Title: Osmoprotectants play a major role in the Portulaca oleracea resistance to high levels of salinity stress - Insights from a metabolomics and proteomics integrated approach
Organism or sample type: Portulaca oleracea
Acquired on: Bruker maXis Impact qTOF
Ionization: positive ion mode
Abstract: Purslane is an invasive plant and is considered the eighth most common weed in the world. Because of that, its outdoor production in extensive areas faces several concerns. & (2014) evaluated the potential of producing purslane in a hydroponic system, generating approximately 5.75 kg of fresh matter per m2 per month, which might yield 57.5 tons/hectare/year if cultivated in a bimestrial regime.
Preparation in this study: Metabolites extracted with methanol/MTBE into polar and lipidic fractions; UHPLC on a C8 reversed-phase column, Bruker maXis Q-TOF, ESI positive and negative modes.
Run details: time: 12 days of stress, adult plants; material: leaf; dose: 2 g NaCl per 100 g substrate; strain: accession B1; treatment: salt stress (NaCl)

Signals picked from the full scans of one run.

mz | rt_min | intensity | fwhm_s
739.538 | 13.48 | 1.2e3 | 27
315.157 | 13.48 | 9.1e2 | 4
695.654 | 13.49 | 9.0e2 | 29
397.383 | 13.50 | 1.0e3 | 10
308.194 | 13.50 | 9.8e2 | 27
479.519 | 13.51 | 1.4e3 | 16
954.684 | 13.51 | 9.8e2 | 10
719.857 | 13.51 | 9.7e2 | 6
430.914 | 13.51 | 8.8e2 | 11
642.802 | 13.51 | 8.4e2 | 7
700.509 | 13.52 | 9.6e2 | 18
406.329 | 13.52 | 8.7e2 | 4
424.897 | 13.53 | 1.1e3 | 25
739.204 | 13.54 | 8.7e2 | 5
956.865 | 13.54 | 8.4e2 | 7
720.192 | 13.54 | 8.1e2 | 7
810.081 | 13.55 | 1.1e3 | 11
868.122 | 13.55 | 9.3e2 | 19
361.027 | 13.55 | 9.0e2 | 5
915.673 | 13.57 | 1.2e3 | 13
701.177 | 13.57 | 9.5e2 | 10
438.379 | 13.57 | 9.0e2 | 10
367.114 | 13.58 | 1.0e3 | 33
486.307 | 13.58 | 8.7e2 | 22
897.143 | 13.59 | 1.0e3 | 42
378.900 | 13.59 | 9.9e2 | 21
898.699 | 13.60 | 1.3e3 | 12
751.538 | 13.60 | 9.8e2 | 26
300.894 | 13.60 | 8.0e2 | 6
654.333 | 13.62 | 9.8e2 | 17
897.695 | 13.63 | 1.9e3 | 13
430.912 | 13.64 | 9.1e2 | 8
695.655 | 13.64 | 9.0e2 | 14
1014.775 | 13.64 | 8.5e2 | 9
816.928 | 13.64 | 1.2e3 | 28
1071.269 | 13.64 | 1.0e3 | 24
489.807 | 13.64 | 8.4e2 | 18
720.190 | 13.64 | 8.2e2 | 3
573.502 | 13.69 | 9.0e2 | 3
739.204 | 13.69 | 9.0e2 | 8
956.863 | 13.69 | 8.8e2 | 11
675.548 | 13.69 | 8.6e2 | 8
324.152 | 13.69 | 1.2e3 | 52
983.705 | 13.69 | 1.1e3 | 54
424.896 | 13.69 | 9.5e2 | 36
297.241 | 13.69 | 9.2e2 | 3
550.629 | 13.69 | 8.6e2 | 3
371.228 | 13.69 | 8.1e2 | 2
835.940 | 13.70 | 9.4e2 | 10
758.886 | 13.71 | 1.7e3 | 60
526.431 | 13.71 | 1.0e3 | 10
721.522 | 13.72 | 1.5e3 | 15
345.134 | 13.72 | 1.5e3 | 48
874.967 | 13.72 | 1.1e3 | 2
300.929 | 13.72 | 1.0e3 | 3
523.865 | 13.72 | 9.8e2 | 18
797.247 | 13.72 | 9.2e2 | 16
777.897 | 13.73 | 9.9e2 | 8
587.358 | 13.74 | 1.2e3 | 80
664.465 | 13.74 | 1.1e3 | 26
299.259 | 13.74 | 9.1e2 | 4
955.185 | 13.74 | 8.3e2 | 12
739.870 | 13.75 | 9.6e2 | 3
867.622 | 13.77 | 1.1e3 | 25
482.406 | 13.77 | 8.9e2 | 7
353.266 | 13.77 | 8.2e2 | 12
720.192 | 13.78 | 1.5e3 | 4
896.642 | 13.78 | 1.1e3 | 41
444.376 | 13.78 | 1.1e3 | 24
354.286 | 13.78 | 8.5e2 | 7
468.390 | 13.79 | 8.5e2 | 22
925.663 | 13.79 | 1.0e3 | 47
981.809 | 13.79 | 9.6e2 | 9
684.202 | 13.79 | 8.6e2 | 8
933.009 | 13.80 | 1.1e3 | 4
836.274 | 13.80 | 1.0e3 | 36
505.854 | 13.83 | 1.1e3 | 34
780.558 | 13.83 | 9.1e2 | 25
855.956 | 13.83 | 8.9e2 | 2
983.704 | 13.83 | 8.5e2 | 10
507.514 | 13.84 | 1.3e3 | 8
457.259 | 13.84 | 2.3e3 | 60
739.872 | 13.84 | 9.0e2 | 5
758.223 | 13.84 | 8.3e2 | 13
344.229 | 13.85 | 1.1e3 | 32
359.316 | 13.85 | 9.5e2 | 5
523.865 | 13.86 | 1.5e3 | 12
438.381 | 13.86 | 8.2e2 | 11
742.599 | 13.87 | 1.1e3 | 35
1129.315 | 13.87 | 8.7e2 | 4
758.553 | 13.87 | 8.5e2 | 18
797.580 | 13.89 | 9.1e2 | 24
839.101 | 13.89 | 8.6e2 | 12
550.629 | 13.90 | 9.7e2 | 17
809.579 | 13.91 | 1.3e3 | 17
836.608 | 13.91 | 8.7e2 | 13
797.914 | 13.92 | 1.1e3 | 7
664.462 | 13.92 | 1.1e3 | 16
721.670 | 13.93 | 1.0e3 | 13
926.164 | 13.93 | 9.1e2 | 12
700.508 | 13.94 | 1.0e3 | 13
1013.228 | 13.94 | 9.1e2 | 15
720.666 | 13.94 | 1.3e3 | 41
923.012 | 13.94 | 1.3e3 | 79
681.163 | 13.94 | 1.0e3 | 7
855.954 | 13.94 | 1.0e3 | 11
795.629 | 13.94 | 9.0e2 | 7
482.405 | 13.95 | 1.0e3 | 10
741.595 | 13.96 | 2.0e3 | 31
503.481 | 13.96 | 1.1e3 | 11
430.912 | 13.96 | 1.1e3 | 8
781.060 | 13.96 | 9.6e2 | 6
833.585 | 13.97 | 1.3e3 | 15
1521.974 | 13.97 | 9.8e2 | 9
1041.746 | 13.97 | 8.4e2 | 3
547.544 | 13.97 | 8.4e2 | 4
299.260 | 13.97 | 8.1e2 | 9
300.896 | 13.98 | 1.0e3 | 11
481.498 | 13.99 | 9.3e2 | 18
654.619 | 13.99 | 1.6e3 | 16
499.528 | 13.99 | 1.4e3 | 14
874.970 | 13.99 | 1.1e3 | 10
720.192 | 13.99 | 1.1e3 | 22
421.478 | 14.00 | 1.0e3 | 13
817.609 | 14.01 | 1.6e3 | 12
834.589 | 14.01 | 1.1e3 | 14
353.266 | 14.01 | 1.0e3 | 14
676.552 | 14.01 | 8.0e2 | 4
470.333 | 14.03 | 1.1e3 | 18
631.585 | 14.03 | 1.1e3 | 11
838.600 | 14.03 | 1.1e3 | 37
308.195 | 14.03 | 9.2e2 | 4
423.399 | 14.04 | 1.6e3 | 21
433.332 | 14.04 | 9.1e2 | 26
383.366 | 14.04 | 9.2e2 | 7
868.121 | 14.04 | 9.0e2 | 28
816.596 | 14.05 | 1.2e3 | 6
549.407 | 14.06 | 1.2e3 | 131
739.538 | 14.06 | 1.2e3 | 54
655.622 | 14.06 | 8.5e2 | 10
955.186 | 14.07 | 1.1e3 | 6
630.582 | 14.08 | 1.9e3 | 10
867.619 | 14.08 | 1.1e3 | 22
489.804 | 14.08 | 9.8e2 | 3
809.578 | 14.08 | 8.2e2 | 2
781.058 | 14.08 | 8.1e2 | 8
681.493 | 14.09 | 1.3e3 | 32
613.556 | 14.09 | 9.8e2 | 11
983.704 | 14.09 | 8.4e2 | 11
751.535 | 14.10 | 9.7e2 | 10
700.844 | 14.11 | 1.3e3 | 28
675.548 | 14.11 | 1.3e3 | 15
491.838 | 14.11 | 1.3e3 | 32
758.885 | 14.11 | 1.2e3 | 30
836.274 | 14.11 | 8.6e2 | 6
315.156 | 14.11 | 8.3e2 | 6
688.660 | 14.12 | 9.7e2 | 7
725.622 | 14.12 | 9.2e2 | 39
659.574 | 14.13 | 1.2e3 | 15
623.029 | 14.14 | 8.2e2 | 9
1129.309 | 14.14 | 8.2e2 | 14
719.856 | 14.15 | 9.2e2 | 14
344.228 | 14.15 | 8.5e2 | 7
758.552 | 14.16 | 1.1e3 | 11
522.598 | 14.16 | 8.7e2 | 11
1042.244 | 14.17 | 1.1e3 | 3
722.515 | 14.19 | 9.1e2 | 19
1071.269 | 14.19 | 9.0e2 | 5
360.324 | 14.19 | 9.3e2 | 8
874.969 | 14.19 | 9.1e2 | 4
700.845 | 14.20 | 9.5e2 | 2
367.114 | 14.20 | 8.6e2 | 3
1013.226 | 14.20 | 8.6e2 | 8
301.214 | 14.20 | 8.2e2 | 5
433.332 | 14.21 | 9.7e2 | 6
816.928 | 14.23 | 9.3e2 | 6
482.405 | 14.24 | 1.1e3 | 15
664.464 | 14.24 | 9.4e2 | 34
300.896 | 14.24 | 9.0e2 | 10
759.221 | 14.25 | 1.3e3 | 48
955.186 | 14.25 | 9.1e2 | 10
550.628 | 14.25 | 8.4e2 | 2
855.621 | 14.25 | 8.2e2 | 5
926.164 | 14.26 | 1.3e3 | 29
489.806 | 14.27 | 8.8e2 | 16
356.910 | 14.29 | 1.1e3 | 43
839.102 | 14.29 | 8.8e2 | 10
994.860 | 14.29 | 8.5e2 | 9
297.243 | 14.29 | 8.8e2 | 8
361.028 | 14.30 | 8.6e2 | 3
758.222 | 14.30 | 8.2e2 | 10
873.580 | 14.31 | 8.6e2 | 7
345.135 | 14.32 | 9.6e2 | 4
567.457 | 14.32 | 9.0e2 | 4
430.914 | 14.33 | 8.7e2 | 4
378.900 | 14.34 | 9.0e2 | 2
983.703 | 14.34 | 8.3e2 | 5
855.955 | 14.34 | 8.1e2 | 5
925.662 | 14.34 | 9.6e2 | 7
661.814 | 14.34 | 8.5e2 | 4
